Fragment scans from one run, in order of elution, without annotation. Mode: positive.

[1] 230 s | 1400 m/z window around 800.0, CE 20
>20%: m/z 127.049, 231.065

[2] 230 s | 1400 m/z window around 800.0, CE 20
>20%: m/z 127.046, 249.073

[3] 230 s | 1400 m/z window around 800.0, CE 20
>20%: m/z 249.083, 231.067, 249.073

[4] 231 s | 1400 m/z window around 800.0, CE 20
>20%: m/z 249.081, 127.046, 145.058

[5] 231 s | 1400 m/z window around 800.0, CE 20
>20%: m/z 127.043

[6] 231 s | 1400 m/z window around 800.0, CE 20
>20%: m/z 145.063, 249.082, 231.070, 231.058, 361.129
<20%: m/z 361.155

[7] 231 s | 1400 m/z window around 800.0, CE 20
>20%: m/z 145.061, 231.064, 249.078, 231.071

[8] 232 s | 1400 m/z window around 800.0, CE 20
>20%: m/z 249.073, 231.070

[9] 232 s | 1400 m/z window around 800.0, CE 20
>20%: m/z 231.060

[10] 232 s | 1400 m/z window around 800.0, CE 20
>20%: m/z 231.068, 249.077, 249.087

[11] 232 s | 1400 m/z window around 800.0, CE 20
>20%: m/z 249.083, 127.047

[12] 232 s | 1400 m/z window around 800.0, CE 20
>20%: m/z 127.048, 249.079, 249.086, 127.040

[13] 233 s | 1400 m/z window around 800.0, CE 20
>20%: m/z 249.070, 249.080

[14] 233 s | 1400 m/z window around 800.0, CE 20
>20%: m/z 249.082, 249.067

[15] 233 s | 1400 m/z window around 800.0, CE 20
>20%: m/z 205.112

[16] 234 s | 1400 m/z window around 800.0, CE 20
>20%: m/z 249.076

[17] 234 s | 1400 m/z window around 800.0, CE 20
>20%: m/z 249.080

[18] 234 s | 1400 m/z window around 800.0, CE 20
>20%: m/z 249.074

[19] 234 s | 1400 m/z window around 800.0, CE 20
>20%: m/z 249.076, 231.062, 249.086

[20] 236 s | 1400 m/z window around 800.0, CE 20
>20%: m/z 249.083

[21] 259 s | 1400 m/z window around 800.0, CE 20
>20%: m/z 118.095

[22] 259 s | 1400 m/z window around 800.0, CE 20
>20%: m/z 408.176, 408.157

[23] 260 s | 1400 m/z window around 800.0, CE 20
>20%: m/z 118.095, 408.166, 118.101

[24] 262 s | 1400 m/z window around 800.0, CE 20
>20%: m/z 408.168, 408.150

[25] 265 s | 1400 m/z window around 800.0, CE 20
>20%: m/z 127.052, 127.044

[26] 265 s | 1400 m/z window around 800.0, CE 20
>20%: m/z 101.067, 127.049, 127.044

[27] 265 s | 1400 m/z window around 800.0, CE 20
>20%: m/z 101.069

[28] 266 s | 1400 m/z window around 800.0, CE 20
>20%: m/z 101.069, 249.076, 361.149, 361.167

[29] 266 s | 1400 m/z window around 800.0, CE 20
>20%: m/z 101.063, 231.070, 127.049, 101.067, 361.138

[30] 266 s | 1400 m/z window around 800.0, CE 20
>20%: m/z 101.067, 127.049, 231.078, 303.136
<20%: m/z 303.125

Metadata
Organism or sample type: Centella asiatica
Acquired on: Waters Synapt-XS
Sample: treatment: white LED light; extract: methanol; callus colour: purple; material: callus; method: HSS T3 C18 reversed phase, positive ESI, Synapt XS; sample source: Centella callus
Project: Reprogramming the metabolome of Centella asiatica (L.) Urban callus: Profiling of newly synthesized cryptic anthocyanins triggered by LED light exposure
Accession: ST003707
